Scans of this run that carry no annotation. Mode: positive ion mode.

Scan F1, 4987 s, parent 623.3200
m/z = 159.0552 197.2142 215.1868 216.1324 241.2999 242.1960 243.2692 245.2901 271.1958 279.1651 280.2664 296.1989 335.2874 336.2762 337.2676 353.2530 361.1246 367.2866 371.2338 387.1104 398.3856 417.1940 418.3686 429.1760 433.2587 434.2030 435.3561 455.1678 460.4521 510.0892 511.2326 566.2367 567.3052 568.3410 605.3762 606.1115
rel. int. = 1 1 2 1 3 3 5 1 5 2 2 1 5 8 3 3 15 1 1 1 2 100 2 7 4 5 4 2 1 11 26 22 86 1 5 2

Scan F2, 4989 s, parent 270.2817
m/z = 109.0219 135.9954 140.0996 143.0411 144.1423 148.1083 156.0692 157.1569 158.0797 172.1482 182.0465 191.0173 193.0370 193.9945 196.2516 210.1408 211.1757 214.0564 217.1889 220.2395 224.0904 225.1577 227.9348 234.2222 242.8619 251.3039 252.1593 253.1397 253.7538
rel. int. = 1 1 1 2 3 1 4 3 100 3 2 1 4 3 2 11 1 6 3 2 3 2 1 2 1 2 42 15 2

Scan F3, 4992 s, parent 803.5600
m/z = 182.2278 203.1428 219.1425 220.1690 221.2189 239.2150 352.2123 365.4156 489.4354 504.7009 549.5477 551.7640 560.5331 561.5326 575.5696 595.5284 617.4011 629.4650 634.2816 655.6774 674.3778 676.3884 685.0114 709.2378 710.4050 713.7059 722.4490 730.6035 743.4832 745.5537 757.7543 768.0829 785.1904 785.9551 786.5929 787.6471
rel. int. = 4 4 100 52 15 3 2 4 5 7 4 2 5 5 3 3 4 7 6 4 5 6 4 10 10 4 2 21 5 6 8 7 16 31 61 5

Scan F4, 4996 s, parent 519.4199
m/z = 123.1013 149.0576 151.0969 161.1267 177.1191 187.1760 219.2591 249.1653 249.8522 255.9998 265.2715 275.2462 281.1857 283.2467 332.3714 333.2478 352.2599 405.2686 407.3570 417.7601 419.0621 433.6841 441.4552 445.2462 451.3054 459.3552 461.4739 479.1856 483.6920 484.4300 485.5506 490.5793 500.8843 501.5663 502.4501 503.3365
rel. int. = 11 7 9 8 8 13 7 13 9 15 17 18 12 7 8 14 16 7 10 12 7 15 8 14 13 25 8 8 17 10 15 7 20 100 26 41

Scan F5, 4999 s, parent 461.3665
m/z = 83.1153 97.0900 99.0961 113.0900 141.1487 149.0455 155.1257 155.9407 167.1281 195.0274 225.1583 289.0759 302.3066 303.1935 307.1989 321.2256 329.2781 336.8329 373.6662 380.1241 401.3113 419.3427 420.0345 425.0848 433.5302 443.4701
rel. int. = 4 2 29 9 58 10 46 1 3 2 1 100 6 71 37 28 1 1 1 1 3 1 2 1 1 11

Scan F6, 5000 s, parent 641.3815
m/z = 156.1493 193.0933 195.0359 197.2215 249.2430 255.2029 280.2852 283.2568 284.2304 305.2491 345.4191 352.2540 393.0110 409.3245 427.1718 445.7043 447.4075 448.4309 453.4478 469.3751 487.1952 509.3271 525.5258 556.3740 565.4049 581.5708 583.3798 585.2761 587.6820 596.4641 599.4347 607.4435 613.6830 622.5614 623.5440 624.4980
rel. int. = 7 8 100 7 5 11 5 7 6 5 6 8 5 6 7 6 5 5 4 12 7 5 7 11 5 10 5 16 8 11 5 6 8 12 34 15

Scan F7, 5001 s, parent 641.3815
m/z = 160.9576 195.0198 209.0869 221.2068 258.0406 267.2187 284.2814 300.2433 328.3384 356.8879 374.9586 379.3015 381.2982 407.4891 443.3484 451.2691 481.5125 484.3076 493.3289 507.3423 520.4386 534.3738 563.6033 578.6428 581.3978 583.5482 584.6997 585.4177 596.0363 599.4593 603.3587 606.8480 609.6570 623.3513 624.3802 633.5851
rel. int. = 7 100 5 6 5 7 6 8 6 18 8 12 5 5 9 9 7 6 5 7 10 7 7 10 22 17 14 22 6 7 8 12 7 30 52 13

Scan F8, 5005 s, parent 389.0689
m/z = 135.1583 165.2062 167.0560 175.2056 176.0946 194.9203 199.2289 220.0749 227.1724 229.0083 230.0922 245.1914 254.1017 262.1778 267.2015 277.0919 289.1238 297.2477 304.3211 309.1406 312.8276 328.9563 330.3330 331.3431 331.9951 333.2736 339.1169 347.3512 353.3427 361.3522 370.3954 371.2986 372.3430
rel. int. = 2 2 2 1 2 2 3 1 2 1 2 1 2 2 2 6 2 4 4 2 2 7 2 4 3 3 4 5 2 4 9 100 45

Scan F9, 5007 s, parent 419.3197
m/z = 85.1144 127.1303 135.1396 141.1675 143.1367 149.0004 165.1592 195.1354 198.8811 209.2437 236.0602 250.1639 251.8678 253.1687 261.2332 262.0833 263.2332 270.0146 275.1489 281.0943 282.2173 289.1454 293.2810 305.0558 307.1007 345.7438 349.3007 359.8252 361.3905 362.1323 376.3324 384.3712 389.1765 391.3633 401.2679 402.2663
rel. int. = 30 89 2 18 8 34 3 17 6 9 5 3 6 4 32 7 8 7 100 3 5 25 39 4 12 5 5 11 7 10 3 7 2 8 62 3

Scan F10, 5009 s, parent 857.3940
m/z = 195.1191 275.2566 280.2114 383.1836 400.3958 422.4407 428.3584 486.4364 526.3595 539.4574 553.6016 565.7191 592.4611 599.7061 601.6168 608.4622 641.6335 647.7429 689.5114 702.0514 725.6277 727.8208 733.8243 781.4501 783.8131 795.6650 797.3018 798.8811 800.0708 801.8204 813.8856 820.8148 827.9705 838.7792 839.8840 840.8752
rel. int. = 61 19 24 9 9 8 10 9 31 31 25 13 29 12 32 34 14 9 14 17 30 15 8 17 11 10 16 8 27 23 15 11 10 57 100 22

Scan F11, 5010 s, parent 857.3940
m/z = 195.0968 216.2237 253.1348 318.1229 335.2564 343.3230 409.2809 437.1158 459.2802 465.3268 475.2864 513.0948 527.8111 551.8029 573.4542 575.6283 577.6367 599.4771 623.4625 635.5940 639.3700 731.6367 792.8411 796.7156 797.6743 798.8141 799.7321 801.3752 810.9756 815.8896 821.8627 823.5245 829.7961 838.8038 840.0264 848.4125
rel. int. = 26 14 5 13 5 9 20 10 15 43 21 5 10 14 8 14 10 19 14 13 18 12 26 16 48 11 36 7 17 8 16 10 17 16 100 25

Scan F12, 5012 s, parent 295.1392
m/z = 81.0369 97.1153 103.0622 109.1135 127.0450 139.9994 141.0706 159.0929 162.1873 171.1673 173.1602 181.0927 185.0881 189.1748 193.0985 195.1816 211.1501 217.1030 219.2616 221.2625 229.9481 231.2491 233.0228 236.1199 237.1421 239.9187 241.0831 250.9160 253.1264 260.3271 263.2189 277.1776 278.1701 279.2387
rel. int. = 10 11 4 3 3 4 4 9 3 4 8 6 5 8 4 14 2 2 8 8 4 4 4 2 29 3 3 6 28 9 8 100 31 3

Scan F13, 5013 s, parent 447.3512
m/z = 85.1126 99.0741 141.1072 148.9619 167.1065 289.1145 307.2034
rel. int. = 24 18 70 7 2 100 33

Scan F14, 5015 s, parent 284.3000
m/z = 83.0965 95.1237 100.1074 110.0410 114.1151 127.1396 128.1688 129.1309 130.1521 137.0488 143.1334 151.0835 153.1233 158.1647 164.1868 165.2092 172.1633 182.1211 184.2048 186.2206 191.1516 192.1823 193.2404 197.2416 198.2302 199.1447 209.2013 213.1683 223.1610 224.1195 228.1704 248.3100 249.2226 256.2047 266.2369 267.2479
rel. int. = 2 2 2 2 3 2 2 2 2 2 3 2 2 16 4 1 2 2 4 2 2 4 2 2 2 2 2 2 2 4 5 26 66 15 51 100

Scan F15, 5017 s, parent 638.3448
m/z = 105.1372 147.1177 148.1204 239.0490 250.0772 284.1406 319.9556 337.0261 338.0292 379.6949 393.0898 394.0932 435.0771 469.1198 470.1251 525.1821 526.1872 581.2440 582.2506 602.4194
rel. int. = 2 9 3 5 2 2 2 32 14 2 36 30 2 5 10 14 58 15 100 2

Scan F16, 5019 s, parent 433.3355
m/z = 85.0638 141.1480 148.9827 166.8054 194.1267 195.0883 208.9891 210.9422 212.9588 245.0294 275.2174 280.1870 287.0410 289.1117 293.2948 307.2725 318.9377 320.0319 320.9312 322.1232 322.9606 323.9517 339.0608 343.0637 344.1774 351.3942 373.2773 374.1826 376.4524 377.2692 387.2569 392.1244 397.3489 404.2945 415.4233 416.2180
rel. int. = 45 74 23 2 3 2 10 17 3 3 74 2 2 93 30 24 15 2 99 6 100 5 2 2 4 2 6 3 2 16 4 2 4 3 20 12

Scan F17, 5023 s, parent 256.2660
m/z = 88.1195 102.0348 125.1213 139.9301 153.0496 158.0805 168.1969 177.0506 178.0760 179.9482 184.1829 185.0020 195.9292 199.1696 200.0500 202.1604 203.8602 210.1345 214.1384 220.2303 221.0098 224.1630 228.2373 238.2249 239.0315 239.9579
rel. int. = 12 10 7 7 15 5 15 8 7 26 6 8 87 7 21 14 7 24 23 16 23 40 49 100 59 3

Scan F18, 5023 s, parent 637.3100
m/z = 337.0267 393.0890 469.1226 525.1840 581.2473 637.3093
rel. int. = 1 6 1 18 100 34

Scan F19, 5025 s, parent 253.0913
m/z = 59.0908 71.0979 119.0995 123.1167 125.1271 133.0840 137.1008 141.0703 147.0965 151.0840 155.0327 169.0799 175.0748 177.1221 181.0327 183.1968 190.1402 191.2079 192.9582 194.9890 196.1784 197.1331 207.1266 211.0266 212.0278 217.0995 221.2625 225.1831 235.1396 236.2090
rel. int. = 12 2 2 2 5 3 6 4 4 13 3 5 6 17 2 4 2 4 97 41 5 8 3 99 4 10 6 6 100 14

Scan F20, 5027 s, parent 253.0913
m/z = 84.9823 89.0852 107.0918 109.1047 113.0838 123.1098 125.1546 127.1688 136.9742 139.0782 145.0261 147.1327 151.1238 153.0237 154.9855 157.1078 165.0803 167.1761 169.0533 175.0500 177.0580 179.0813 183.1178 189.0697 192.9518 194.0836 194.9746 197.0894 207.0892 209.1753 209.8523 210.9988 217.2300 221.1731 224.0737 235.1312
rel. int. = 2 3 1 12 1 11 2 2 3 4 2 2 6 3 7 2 3 3 7 13 8 3 6 1 73 3 55 20 7 7 5 92 17 13 4 100

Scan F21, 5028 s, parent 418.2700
m/z = 116.9304 147.0810 153.8129 162.2111 165.0773 179.0947 181.1035 193.9553 195.1002 210.9183 237.2452 247.7490 249.1728 251.1801 261.9212 271.1160 276.2941 280.0091 287.0977 317.0442 332.1558 336.2821 348.3524 358.3798 359.2859 361.1143 362.1214 367.0937 372.2627 373.1199 374.1490 375.3036 376.3249 400.2906 401.3033 410.3608
rel. int. = 9 15 18 10 28 10 15 12 5 16 23 9 7 43 9 6 6 6 11 5 7 11 13 57 8 59 100 6 18 13 8 8 14 70 41 18

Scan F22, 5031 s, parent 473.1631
m/z = 101.1251 113.8477 114.9592 116.9690 155.1255 176.9051 195.0377 237.0847 284.2719 299.0380 308.7943 309.8230 341.7120 376.8763 414.8493
rel. int. = 5 5 5 27 5 5 100 31 6 5 5 5 6 5 5

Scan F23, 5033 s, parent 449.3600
m/z = 85.0936 99.0767 141.0439 142.0757 143.1557 150.9608 155.0671 182.1671 183.1713 219.1813 239.2316 279.1360 289.3022 290.1513 291.2207 292.0247 304.9070 307.3199 308.2483 309.2961 309.9464 319.3965 345.0302 373.7191 379.7191 389.3165 393.2921 403.3912 405.4495 408.3510 413.3658 421.4803 431.4766 432.3921 433.1773 440.9016
rel. int. = 48 29 67 84 13 7 3 2 4 3 5 3 46 83 100 2 3 10 33 52 5 3 3 5 2 7 12 5 14 4 6 5 48 6 7 4

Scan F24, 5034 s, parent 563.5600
m/z = 123.1469 149.1438 167.0811 191.1890 215.1866 229.0815 237.1943 253.3157 255.2228 275.2591 281.3142 282.2794 293.1876 294.1591 299.2365 313.2979 327.2664 341.3841 347.3824 367.3192 403.3971 424.0278 429.2611 443.4486 463.4475 475.2827 491.4530 503.2472 506.1772 507.4092 509.5368 527.4755 533.3616 545.4056 546.8165 547.5735
rel. int. = 6 13 11 12 8 6 28 12 9 7 14 100 37 15 14 40 18 17 9 7 10 6 8 6 6 6 6 31 14 25 16 8 13 41 64 9

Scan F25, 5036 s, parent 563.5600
m/z = 137.1729 205.2460 237.1644 247.1861 255.2342 281.0974 282.1594 293.1293 295.9318 313.3503 343.1535 349.3741 355.1836 363.4010 409.4176 419.3130 421.3023 423.1854 433.2798 437.4384 453.2090 483.3853 486.4362 491.5867 503.4875 504.5785 505.3630 506.4923 507.5159 509.5149 517.2812 519.3320 531.3564 545.4702 546.7697 547.5846
rel. int. = 13 7 74 12 16 11 100 95 10 21 14 7 7 9 7 10 7 11 10 22 7 11 8 23 15 15 15 9 29 8 8 13 7 57 64 16

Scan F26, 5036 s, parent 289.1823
m/z = 98.9853 106.0865 116.9102 121.0298 132.9055 162.9742 172.9729 173.9740 174.9156 190.9830 224.9162 224.9660 229.0354 249.0882 256.7141 258.8176 269.7910 271.2371 283.7962
rel. int. = 8 15 15 9 9 14 88 18 100 12 7 12 17 7 7 6 6 9 6

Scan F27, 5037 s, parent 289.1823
m/z = 101.1201 107.1054 145.1018 151.1882 156.0939 159.1026 161.0161 166.1415 179.1877 189.1078 201.0873 204.9280 207.1936 217.1166 218.1167 225.1158 229.0479 230.0542 233.2937 247.2383 252.9376 258.9122 271.2272 272.1854
rel. int. = 4 14 4 4 4 17 7 5 12 5 12 16 7 4 3 14 56 16 4 14 4 3 100 10

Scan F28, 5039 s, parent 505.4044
m/z = 145.0417 177.0888 189.1799 209.0949 225.1206 249.2538 253.2060 273.2076 279.0916 281.0989 282.9527 293.1736 301.1774 306.1316 309.2680 344.2567 348.3616 351.2378 393.3720 401.0106 407.3430 421.3554 431.3668 435.3466 445.5096 449.5092 459.4433 463.3430 469.2912 470.5552 477.5638 478.3534 487.4286 488.3438 489.2557 496.9187
rel. int. = 3 3 4 3 3 5 4 2 3 3 3 2 4 2 3 2 7 4 3 5 3 3 3 8 13 4 2 6 6 5 3 11 56 100 5 3

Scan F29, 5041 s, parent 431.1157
m/z = 92.8575 98.9850 101.1027 104.9112 120.1266 136.0476 195.0372 208.9549 210.9516 220.9361 221.0283 316.9274 329.8139 361.0312 413.0784
rel. int. = 3 100 3 4 3 3 10 24 11 3 4 23 3 6 10

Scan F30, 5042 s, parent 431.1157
m/z = 124.9865 137.0721 141.0939 207.0551 209.0677 210.9862 215.1233 225.0990 237.0319 237.7880 268.2322 273.3237 283.0486 289.1799 298.9196 306.2994 311.3849 318.9212 320.9059 322.0225 341.0753 343.0071 345.3784 355.2641 359.3302 360.4348 361.1080 369.2691 371.1263 373.2781 375.1403 382.1492 397.3063 404.3629 413.2068 414.2327
rel. int. = 4 2 2 5 7 3 3 5 91 2 3 3 5 2 3 4 6 34 100 8 10 19 4 2 3 2 4 2 14 8 43 2 3 4 44 2

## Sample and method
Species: Mus musculus
Mass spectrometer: LTQ Orbitrap Velos
Preparation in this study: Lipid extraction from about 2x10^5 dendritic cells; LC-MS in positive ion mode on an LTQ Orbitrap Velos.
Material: dendritic cells
Method: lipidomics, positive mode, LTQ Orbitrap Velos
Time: 24 h
Treatment: West Nile virus wild type (WNV-NY)
Study: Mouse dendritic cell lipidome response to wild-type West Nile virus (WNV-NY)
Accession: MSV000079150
